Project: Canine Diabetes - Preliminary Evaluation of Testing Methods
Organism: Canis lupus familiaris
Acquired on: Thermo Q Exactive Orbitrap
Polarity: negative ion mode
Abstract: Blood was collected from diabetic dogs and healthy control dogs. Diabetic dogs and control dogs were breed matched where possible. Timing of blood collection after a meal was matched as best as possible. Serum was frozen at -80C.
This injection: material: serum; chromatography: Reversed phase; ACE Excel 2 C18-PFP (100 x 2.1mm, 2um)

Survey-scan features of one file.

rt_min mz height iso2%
13.37 608.3178 2.4e5 8
13.38 530.3018 1.5e5 40
13.38 98.9389 1.2e5 -
13.38 612.2607 1.9e5 13
13.41 311.2227 1.9e5 -
13.42 90.9332 1.0e5 -
13.43 107.0361 2.1e5 -
13.43 131.0362 9.3e4 -
13.43 163.0625 8.6e4 -
13.45 520.2653 8.6e4 -
13.46 269.1310 1.5e5 -
13.46 478.2939 2.7e5 -
13.47 590.3460 6.1e5 7
13.50 174.8870 1.4e5 -
13.50 212.9106 8.3e4 -
13.50 256.8462 1.3e5 -
13.50 309.1738 1.2e5 -
13.50 96.9693 1.1e5 -
13.52 99.9254 2.7e5 -
13.53 112.9986 1.3e5 -
13.54 345.1319 9.6e4 -
13.55 92.0066 2.2e5 -
13.55 613.2630 3.8e5 6
13.55 532.2993 2.7e5 -
13.55 676.3062 1.0e5 -
13.55 598.2897 8.7e4 42
13.56 688.2611 1.3e5 47
13.56 196.0250 8.0e4 -
13.56 480.3039 2.6e5 -
13.57 680.2485 1.1e5 -
13.59 638.2774 7.6e4 -
13.59 634.3330 8.2e4 -
13.60 528.3098 1.5e5 -
13.60 99.9254 2.5e5 -
13.64 578.2187 1.1e5 16
13.64 546.2811 1.2e5 -
13.65 119.9469 8.8e4 -
13.65 353.2002 8.1e4 -
13.65 146.9659 1.2e5 -
13.68 112.9986 1.5e5 -
13.68 312.1717 9.8e4 -
13.68 590.3460 1.2e5 -
13.69 616.3616 1.1e5 -
13.70 297.2432 6.4e5 -
13.72 99.9254 2.8e5 -
13.72 311.1685 4.8e5 -
13.73 528.3094 1.3e5 -
13.74 714.2766 9.0e4 -
13.75 506.3183 1.3e5 -
13.75 706.2645 8.0e4 -
13.75 638.2765 6.1e5 14
13.75 634.3335 5.1e5 -
13.75 556.3174 3.6e5 36
13.78 478.2938 1.1e5 -
13.79 526.3512 1.1e5 -
13.80 92.0066 2.1e5 -
13.82 99.9254 2.7e5 -
13.82 189.9314 2.0e5 -
13.82 616.3619 2.8e5 9
13.83 231.9315 3.8e5 -
13.83 362.8752 8.2e4 -
13.84 187.9418 1.0e5 -
13.87 98.9389 1.6e5 -
13.89 313.2383 8.8e4 -
13.90 165.0407 5.1e5 -
13.92 554.3459 3.4e5 -
13.95 466.2937 1.5e5 -
13.96 99.9254 2.7e5 -
13.97 552.3669 1.4e5 -
13.99 99.9254 3.0e5 -
14.00 116.9638 8.4e4 -
14.01 116.8946 1.1e5 -
14.02 145.9416 1.3e5 -
14.04 90.9331 1.1e5 -
14.07 117.0601 9.3e4 -
14.08 116.7953 8.3e4 -
14.08 626.2764 1.0e5 9
14.10 99.9254 3.1e5 -
14.12 112.9986 1.3e5 -
14.12 247.1702 8.5e4 -
14.13 299.2590 1.2e5 -
14.14 134.0359 7.8e4 -
14.15 116.9619 1.2e5 -
14.15 120.9965 1.1e5 -
14.16 361.2051 1.5e5 -
14.18 99.9254 3.1e5 -
14.19 116.8941 1.2e5 -
14.19 107.0441 1.1e5 -
14.19 122.0361 1.0e5 -
14.19 271.2278 9.3e4 -
14.24 99.9254 3.1e5 -
14.25 299.2590 2.6e5 -
14.27 99.9254 3.1e5 -
14.27 117.0602 8.0e4 -
14.28 116.8957 1.4e5 -
14.28 326.1873 8.8e4 -
14.28 480.3094 2.4e5 -
14.29 110.0360 1.3e5 -
14.30 325.1841 4.0e5 -
14.30 293.1788 2.0e5 -
14.31 286.8410 8.0e4 -
14.32 116.9619 1.3e5 -
14.34 299.2590 3.6e5 -
14.36 116.9620 1.4e5 -
14.37 745.5504 1.9e5 -
14.38 116.8952 1.4e5 -
14.39 117.0601 1.1e5 -
14.39 90.9331 1.0e5 -
14.39 746.5574 8.7e4 -
14.39 116.7951 1.0e5 -
14.40 116.7985 8.3e4 -
14.40 99.9254 3.3e5 -
14.43 116.8945 1.5e5 -
14.44 636.3491 1.1e5 -
14.44 558.3328 7.5e4 -
14.46 640.2924 2.1e5 13
14.48 580.2344 1.7e5 -
14.48 548.2964 1.1e5 -
14.49 581.2369 7.4e4 -
14.50 112.9987 1.2e5 -
14.50 212.9107 1.7e5 -
14.50 117.0604 1.3e5 -
14.51 116.7984 9.5e4 -
14.53 199.8508 1.5e5 -
14.54 107.0361 4.3e5 -
14.54 145.0518 2.5e5 -
14.54 122.0360 1.6e5 -
14.54 163.0625 1.3e5 -
14.54 157.0518 1.1e5 -
14.54 205.9662 1.0e5 -
14.54 148.0517 1.0e5 -
14.54 107.0250 7.9e4 -
14.54 121.0520 7.7e4 -
14.56 92.0066 2.0e5 -
14.56 99.9254 3.3e5 -
14.57 116.7949 8.6e4 -
14.63 508.3332 1.4e5 -
14.64 559.3370 1.4e5 -
14.64 99.9254 3.2e5 -
14.64 708.2802 1.2e5 -
14.64 636.3495 5.7e5 7
14.65 716.2922 1.1e5 45
14.65 558.3333 4.4e5 -
14.65 560.3306 1.6e5 -
14.66 508.3404 1.3e5 -
14.66 116.8961 1.4e5 -
14.67 132.0566 9.9e4 -
14.67 107.0250 7.4e4 -
14.67 508.3345 1.1e5 -
14.68 145.0518 2.2e5 -
14.68 163.0625 1.1e5 -
14.68 148.0517 8.2e4 -
14.68 121.0520 8.0e4 -
14.69 117.0600 9.7e4 -
14.71 99.9254 3.4e5 -
14.73 299.2590 1.3e5 -
14.78 155.8656 1.3e5 -
14.80 116.7956 9.5e4 -
14.81 116.9634 1.3e5 -
14.81 240.0595 1.0e5 -
14.82 165.0407 1.4e5 -
14.82 339.1996 1.3e5 -
14.82 509.1240 1.3e5 -
14.84 345.1857 8.3e4 -
14.84 117.0603 1.1e5 -
14.86 803.5643 7.7e4 -
14.87 98.9389 2.5e5 -
14.88 636.3904 9.1e4 -
14.89 828.5745 8.6e4 -
14.90 878.5917 2.7e5 -
14.90 826.5602 9.2e4 -
14.90 116.8949 1.5e5 -
14.92 99.9254 3.5e5 -
14.95 116.9614 1.6e5 -
14.96 153.8685 2.0e5 -
14.97 99.9254 3.8e5 -
14.98 146.9658 1.0e5 -
14.98 148.0517 8.8e4 -
14.98 205.9662 7.9e4 -
14.98 136.0515 1.7e5 -
14.98 163.0625 1.4e5 -
14.98 90.0093 1.2e5 -
14.98 104.0252 1.0e5 -
14.98 107.0250 9.8e4 -
14.98 108.0202 7.6e4 -
14.99 194.9057 2.6e5 -
15.02 116.7949 1.1e5 -
15.02 117.0602 1.3e5 -
15.02 91.0298 1.2e5 -
15.03 117.0623 8.2e4 -
15.03 116.7983 8.1e4 -
15.05 802.5602 1.5e5 -
15.05 122.0360 1.8e5 -
15.05 163.0625 1.4e5 -
15.05 124.0516 1.2e5 -
15.05 132.0566 1.2e5 -
15.05 121.0520 1.0e5 -
15.05 108.0202 7.4e4 -
15.05 99.9254 3.7e5 -
15.07 117.0600 1.2e5 -
15.07 116.7954 1.0e5 -
15.08 271.2277 1.5e5 -
15.09 297.2431 9.3e4 -
15.10 92.0250 3.3e5 -
15.11 879.5949 1.7e5 -
15.12 99.9254 3.4e5 -
15.13 269.2120 7.6e4 -
15.15 99.9254 3.8e5 -
15.16 148.0516 1.0e5 -
15.16 159.0674 7.4e4 -
15.19 116.9635 1.5e5 -
15.22 116.9616 1.7e5 -
15.22 112.9986 1.0e5 -
15.23 117.0599 8.3e4 -
15.24 99.9253 3.4e5 -
15.24 93.0073 8.3e4 -
15.25 116.7958 8.5e4 -
15.27 145.0517 2.8e5 -
15.27 131.0363 2.6e5 -
15.27 122.0360 1.5e5 -
15.27 163.0625 1.4e5 -
15.27 118.0409 1.2e5 -
15.27 132.0566 1.1e5 -
15.27 148.0516 1.1e5 -
15.27 171.0674 8.7e4 -
15.27 159.0674 8.5e4 -
15.27 109.0406 3.4e5 -
15.27 107.0441 1.9e5 -
15.27 134.0359 1.1e5 -
15.27 121.0520 8.2e4 -
15.27 107.0250 7.8e4 -
15.28 116.9637 1.3e5 -
15.30 99.9253 3.5e5 -
15.31 98.9389 2.3e5 -
15.32 92.0250 3.2e5 -
15.32 90.0093 7.9e4 -
15.34 116.8948 1.7e5 -
15.35 117.0600 8.5e4 -
15.35 116.7956 7.4e4 -
15.35 148.0516 7.4e4 -
15.36 112.9986 9.6e4 -
15.40 91.0298 1.3e5 -
15.40 90.0094 8.7e4 -
15.41 92.0250 3.4e5 -
15.46 99.9254 3.6e5 -
15.46 112.9986 1.0e5 -
15.48 109.0406 3.7e5 -
15.48 132.0566 1.8e5 -
15.48 124.0516 1.6e5 -
15.48 121.0520 1.2e5 -
15.48 148.0517 1.1e5 -
15.48 205.9661 1.0e5 -
15.48 159.0674 1.0e5 -
15.48 104.0252 9.9e4 -
15.48 171.0675 9.4e4 -
15.48 186.0784 9.1e4 -
15.48 149.0466 8.1e4 -
15.49 771.0074 8.9e4 -
15.49 624.0731 7.8e4 -
15.50 670.0795 2.1e5 34
15.50 83.0246 6.1e5 -
15.50 136.0515 1.6e5 -
15.50 90.0093 1.3e5 -
15.50 104.0251 9.6e4 -
15.50 772.0037 9.4e4 -
15.50 770.0051 2.1e5 -
15.50 742.0112 9.0e4 -
15.53 116.7956 7.8e4 -
15.55 117.0600 8.3e4 -
15.59 926.5219 2.1e5 -
15.60 83.0246 5.2e5 -
15.60 109.0406 5.2e5 -
15.60 145.0518 4.8e5 -
15.60 131.0363 4.4e5 -
15.60 116.0255 4.1e5 -
15.60 130.0410 4.0e5 -
15.60 92.0250 3.4e5 -
15.60 120.0566 3.0e5 -
15.60 136.0515 2.7e5 -
15.60 122.0360 2.6e5 -
15.60 110.0360 2.6e5 -
15.60 132.0567 2.6e5 -
15.60 163.0624 2.2e5 -
15.60 134.0359 2.1e5 -
15.60 157.0518 2.0e5 -
15.60 117.0203 1.9e5 -
15.60 118.0409 1.8e5 -
15.60 148.0517 1.8e5 -
15.60 121.0519 1.7e5 -
15.60 171.0674 1.4e5 -
15.60 159.0675 1.3e5 -
15.60 107.0250 1.2e5 -
15.60 205.9662 1.2e5 -
15.60 186.0783 1.1e5 -
15.60 147.0674 1.1e5 -
15.60 91.0298 1.1e5 -
15.60 104.0251 1.1e5 -
15.60 149.0466 1.1e5 -
15.60 108.0202 1.0e5 -
15.60 142.0410 9.3e4 -
15.60 172.0629 9.1e4 -
15.60 150.0671 9.0e4 -
15.60 123.0563 9.0e4 -
15.60 134.0725 8.4e4 -
15.60 175.0624 8.4e4 -
15.60 90.0093 8.3e4 -
15.60 155.0364 7.8e4 -
15.60 125.0358 7.7e4 -
15.60 144.0565 7.5e4 -
15.60 138.0672 7.3e4 -
15.60 99.9254 3.6e5 -
15.63 90.0093 9.2e4 -
15.63 104.0251 7.9e4 -
15.65 98.9389 2.0e5 -
15.66 240.0594 1.3e5 -
15.66 581.1400 8.8e4 -
15.67 313.0783 3.6e5 14
15.67 223.0278 8.9e4 -
15.67 99.9253 3.4e5 -
15.69 217.8537 3.3e5 -
15.70 118.9326 4.4e5 -
15.70 99.9253 3.7e5 -
15.71 256.8461 4.8e5 -
15.71 220.8489 1.6e5 -
15.72 117.0597 8.1e4 -
15.73 116.7955 9.5e4 -
15.77 109.0406 3.9e5 -
15.77 145.0518 3.2e5 -
15.77 130.0410 3.2e5 6
15.77 131.0363 2.8e5 10
15.77 120.0566 2.1e5 -
15.77 122.0360 1.9e5 -
15.77 132.0566 1.7e5 -
15.77 136.0515 1.6e5 -
15.77 157.0518 1.5e5 -
15.77 163.0625 1.5e5 -
15.77 133.0519 1.4e5 -
15.77 134.0359 1.2e5 -
15.77 121.0520 1.1e5 -
15.77 171.0674 1.1e5 -
15.77 148.0516 1.1e5 -
15.77 108.0202 9.4e4 -
15.77 159.0675 9.0e4 -
15.77 107.0250 8.4e4 -
15.77 147.0674 7.8e4 -
15.77 186.0784 7.5e4 -
15.80 90.0093 1.0e5 -
15.80 104.0251 7.4e4 -
15.81 99.9253 3.3e5 -
15.81 185.9159 1.1e5 -
15.83 174.8634 1.3e5 -
15.83 286.8409 9.6e4 -
15.84 90.0093 1.2e5 -
15.84 104.0252 1.0e5 -
15.84 186.0784 1.0e5 -
15.84 159.0675 9.9e4 -
15.86 99.9254 3.4e5 -
15.86 214.8592 1.5e5 -
15.87 117.0603 8.9e4 -
15.88 159.0676 1.0e5 -
15.88 186.0784 9.8e4 -
15.89 83.0246 5.6e5 -
15.89 107.0361 4.9e5 -
15.89 136.0514 1.9e5 -
15.89 116.7953 7.5e4 -
15.91 116.9636 1.5e5 -
15.91 99.9253 3.5e5 -
15.92 137.8918 1.7e5 -
15.93 98.9389 2.3e5 -
15.94 401.1474 1.1e5 -
15.94 145.0518 4.1e5 -
15.94 122.0360 2.2e5 -
15.94 132.0567 2.1e5 -
15.94 163.0625 1.8e5 -
15.94 148.0517 1.5e5 -
15.94 159.0675 1.3e5 -
15.94 107.0250 1.2e5 -
15.94 108.0202 1.1e5 -
15.94 186.0784 1.0e5 -
15.94 147.0675 9.7e4 -
15.94 104.0251 9.6e4 -
15.94 90.0093 9.3e4 -
15.94 175.0624 8.1e4 -
15.94 134.0725 7.9e4 -
15.94 91.0298 1.1e5 -
15.95 257.8455 1.2e5 -
15.97 132.9002 2.2e5 -
15.97 371.2200 1.3e5 -
15.97 451.1634 9.0e4 38
15.98 135.8947 4.8e5 -
15.98 117.0604 1.1e5 -
15.98 403.1588 9.0e4 -
15.98 92.0250 3.7e5 -
15.98 116.7953 8.9e4 -
16.01 218.8532 4.4e5 -
16.02 116.8950 1.7e5 -
16.02 149.0466 8.6e4 -
16.02 186.0784 7.9e4 -
16.02 145.0518 4.0e5 -
16.02 130.0410 3.3e5 -
